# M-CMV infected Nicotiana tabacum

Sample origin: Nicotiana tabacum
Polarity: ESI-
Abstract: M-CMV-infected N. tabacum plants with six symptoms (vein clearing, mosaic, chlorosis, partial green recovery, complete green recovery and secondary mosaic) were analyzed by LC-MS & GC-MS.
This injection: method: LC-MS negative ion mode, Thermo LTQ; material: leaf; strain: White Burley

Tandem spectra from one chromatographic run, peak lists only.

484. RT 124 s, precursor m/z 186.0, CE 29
mz 87.9 intens 33 | mz 88.7 intens 58 | mz 89.9 intens 93 | mz 90.9 intens 259 | mz 92.0 intens 278 | mz 92.8 intens 169 | mz 93.9 intens 50 | mz 103.2 intens 36 | mz 104.0 intens 54 | mz 110.7 intens 31 | mz 112.9 intens 33 | mz 115.9 intens 99 | mz 116.9 intens 149 | mz 120.9 intens 39 | mz 121.9 intens 184 | mz 122.9 intens 165 | mz 123.9 intens 448 | mz 124.9 intens 461 | mz 134.1 intens 32 | mz 134.8 intens 44 | mz 135.9 intens 45 | mz 140.9 intens 247 | mz 141.9 intens 69 | mz 144.8 intens 48 | mz 146.1 intens 152 | mz 147.0 intens 479 | mz 147.9 intens 411 | mz 149.0 intens 89 | mz 154.2 intens 73 | mz 155.1 intens 44 | mz 165.0 intens 88 | mz 166.0 intens 328 | mz 167.0 intens 1000 | mz 168.1 intens 492 | mz 168.9 intens 49 | mz 186.3 intens 54

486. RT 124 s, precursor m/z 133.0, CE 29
mz 114.7 intens 34 | mz 132.9 intens 1000

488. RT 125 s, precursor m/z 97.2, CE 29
mz 52.8 intens 1000 | mz 66.9 intens 13

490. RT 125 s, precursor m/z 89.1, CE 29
mz 70.9 intens 1 | mz 88.8 intens 1000

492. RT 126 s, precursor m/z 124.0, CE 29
mz 59.8 intens 11 | mz 61.7 intens 1000 | mz 77.6 intens 10 | mz 79.0 intens 102 | mz 79.6 intens 614 | mz 91.8 intens 15 | mz 92.7 intens 11 | mz 103.8 intens 25 | mz 104.7 intens 64 | mz 105.8 intens 16 | mz 123.9 intens 173

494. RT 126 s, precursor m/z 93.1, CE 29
mz 92.7 intens 1000

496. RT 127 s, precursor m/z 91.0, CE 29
mz 76.0 intens 1 | mz 90.8 intens 1000

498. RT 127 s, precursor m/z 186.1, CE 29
mz 83.8 intens 45 | mz 88.8 intens 54 | mz 89.8 intens 109 | mz 90.8 intens 182 | mz 91.9 intens 281 | mz 92.8 intens 240 | mz 93.8 intens 54 | mz 104.0 intens 57 | mz 114.8 intens 40 | mz 115.8 intens 198 | mz 116.9 intens 110 | mz 121.0 intens 42 | mz 122.0 intens 183 | mz 123.0 intens 180 | mz 124.0 intens 462 | mz 125.0 intens 615 | mz 126.0 intens 52 | mz 133.9 intens 44 | mz 134.9 intens 39 | mz 135.9 intens 77 | mz 139.1 intens 35 | mz 141.0 intens 269 | mz 143.0 intens 44 | mz 146.0 intens 190 | mz 147.0 intens 447 | mz 147.9 intens 502 | mz 149.0 intens 133 | mz 153.0 intens 42 | mz 154.1 intens 52 | mz 155.0 intens 92 | mz 166.0 intens 426 | mz 167.0 intens 1000 | mz 168.0 intens 676 | mz 168.9 intens 69 | mz 172.9 intens 34 | mz 186.0 intens 102

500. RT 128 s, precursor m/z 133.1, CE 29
mz 114.8 intens 41 | mz 133.0 intens 1000

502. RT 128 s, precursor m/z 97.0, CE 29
mz 52.7 intens 34 | mz 78.9 intens 1 | mz 96.7 intens 1000

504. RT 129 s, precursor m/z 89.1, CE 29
mz 58.9 intens 2 | mz 75.9 intens 1 | mz 88.7 intens 1000

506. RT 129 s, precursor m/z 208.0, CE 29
mz 118.9 intens 43 | mz 119.9 intens 193 | mz 120.9 intens 92 | mz 145.1 intens 39 | mz 145.9 intens 69 | mz 147.1 intens 16 | mz 162.9 intens 33 | mz 163.9 intens 1000 | mz 165.1 intens 36 | mz 176.9 intens 19 | mz 188.9 intens 25 | mz 190.0 intens 68 | mz 191.1 intens 23 | mz 208.0 intens 20

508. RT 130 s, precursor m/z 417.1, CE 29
mz 207.9 intens 1000

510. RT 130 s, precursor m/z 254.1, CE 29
mz 207.0 intens 74 | mz 208.0 intens 1000 | mz 235.1 intens 21

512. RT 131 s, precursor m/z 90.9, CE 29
mz 90.3 intens 261 | mz 90.9 intens 1000

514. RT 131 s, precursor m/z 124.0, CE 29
mz 59.8 intens 21 | mz 61.8 intens 1000 | mz 79.5 intens 682 | mz 91.7 intens 16 | mz 92.8 intens 17 | mz 103.7 intens 45 | mz 104.9 intens 76 | mz 120.9 intens 11 | mz 123.8 intens 135

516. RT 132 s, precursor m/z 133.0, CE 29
mz 88.9 intens 7 | mz 114.9 intens 51 | mz 132.9 intens 1000

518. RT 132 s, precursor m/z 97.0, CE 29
mz 52.7 intens 22 | mz 83.9 intens 1 | mz 96.7 intens 1000

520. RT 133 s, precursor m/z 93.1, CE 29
mz 92.0 intens 62 | mz 92.8 intens 1000

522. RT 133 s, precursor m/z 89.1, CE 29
mz 87.9 intens 153 | mz 88.8 intens 1000

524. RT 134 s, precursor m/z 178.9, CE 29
mz 70.8 intens 21 | mz 86.8 intens 53 | mz 88.8 intens 293 | mz 100.8 intens 49 | mz 106.5 intens 82 | mz 108.8 intens 11 | mz 112.9 intens 110 | mz 116.4 intens 16 | mz 117.0 intens 26 | mz 118.7 intens 218 | mz 120.9 intens 11 | mz 125.0 intens 21 | mz 128.1 intens 21 | mz 130.2 intens 31 | mz 130.9 intens 88 | mz 131.6 intens 13 | mz 133.0 intens 210 | mz 134.6 intens 754 | mz 135.9 intens 287 | mz 138.2 intens 13 | mz 141.1 intens 23 | mz 142.9 intens 414 | mz 145.9 intens 18 | mz 146.7 intens 30 | mz 147.7 intens 30 | mz 148.9 intens 111 | mz 149.9 intens 17 | mz 151.0 intens 28 | mz 158.8 intens 22 | mz 159.7 intens 17 | mz 160.8 intens 1000 | mz 161.4 intens 12 | mz 162.0 intens 22 | mz 165.0 intens 18 | mz 179.0 intens 63

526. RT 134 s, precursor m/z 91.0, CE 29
mz 58.9 intens 2 | mz 72.9 intens 1 | mz 90.7 intens 1000

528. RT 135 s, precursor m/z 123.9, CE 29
mz 59.8 intens 14 | mz 61.6 intens 1000 | mz 79.6 intens 815 | mz 91.9 intens 25 | mz 92.8 intens 27 | mz 103.6 intens 38 | mz 104.9 intens 77 | mz 123.8 intens 182

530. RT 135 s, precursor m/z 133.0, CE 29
mz 88.9 intens 6 | mz 114.9 intens 49 | mz 132.8 intens 1000

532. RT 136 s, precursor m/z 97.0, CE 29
mz 52.7 intens 28 | mz 96.7 intens 1000

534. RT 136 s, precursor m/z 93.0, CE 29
mz 71.9 intens 1 | mz 92.8 intens 1000

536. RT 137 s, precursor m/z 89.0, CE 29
mz 58.9 intens 1 | mz 88.8 intens 1000

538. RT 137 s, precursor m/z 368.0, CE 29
mz 112.8 intens 14 | mz 118.7 intens 14 | mz 142.9 intens 24 | mz 160.8 intens 37 | mz 179.0 intens 1000 | mz 250.4 intens 95 | mz 350.2 intens 687 | mz 360.4 intens 11

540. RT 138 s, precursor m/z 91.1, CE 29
mz 61.1 intens 1 | mz 70.9 intens 1 | mz 73.0 intens 1 | mz 76.9 intens 1 | mz 90.7 intens 1000

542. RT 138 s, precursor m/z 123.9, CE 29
mz 59.6 intens 21 | mz 61.6 intens 1000 | mz 79.0 intens 133 | mz 79.7 intens 667 | mz 91.8 intens 25 | mz 104.0 intens 36 | mz 104.9 intens 59 | mz 105.9 intens 15 | mz 124.0 intens 189

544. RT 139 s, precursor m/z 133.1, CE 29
mz 114.9 intens 42 | mz 133.0 intens 1000

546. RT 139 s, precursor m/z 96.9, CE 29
mz 52.7 intens 34 | mz 96.7 intens 1000

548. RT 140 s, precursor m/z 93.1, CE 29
mz 91.9 intens 42 | mz 92.8 intens 1000

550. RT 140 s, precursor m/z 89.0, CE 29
mz 87.8 intens 99 | mz 88.8 intens 1000

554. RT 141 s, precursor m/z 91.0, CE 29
mz 89.9 intens 107 | mz 90.8 intens 1000

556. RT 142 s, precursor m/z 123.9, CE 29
mz 59.7 intens 12 | mz 61.8 intens 1000 | mz 79.6 intens 720 | mz 90.8 intens 14 | mz 91.8 intens 12 | mz 103.3 intens 22 | mz 104.0 intens 25 | mz 104.9 intens 98 | mz 123.8 intens 197

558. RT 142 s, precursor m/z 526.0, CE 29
mz 390.3 intens 33 | mz 406.2 intens 54 | mz 408.1 intens 1000 | mz 466.0 intens 128 | mz 508.0 intens 34

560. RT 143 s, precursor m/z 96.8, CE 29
mz 52.7 intens 42 | mz 96.8 intens 1000

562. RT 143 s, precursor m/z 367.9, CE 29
mz 178.9 intens 80 | mz 320.0 intens 10 | mz 350.1 intens 1000

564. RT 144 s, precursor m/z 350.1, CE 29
mz 100.7 intens 12 | mz 112.8 intens 120 | mz 118.9 intens 173 | mz 125.0 intens 23 | mz 130.9 intens 66 | mz 142.8 intens 198 | mz 148.9 intens 33 | mz 160.9 intens 185 | mz 169.9 intens 111 | mz 178.9 intens 1000
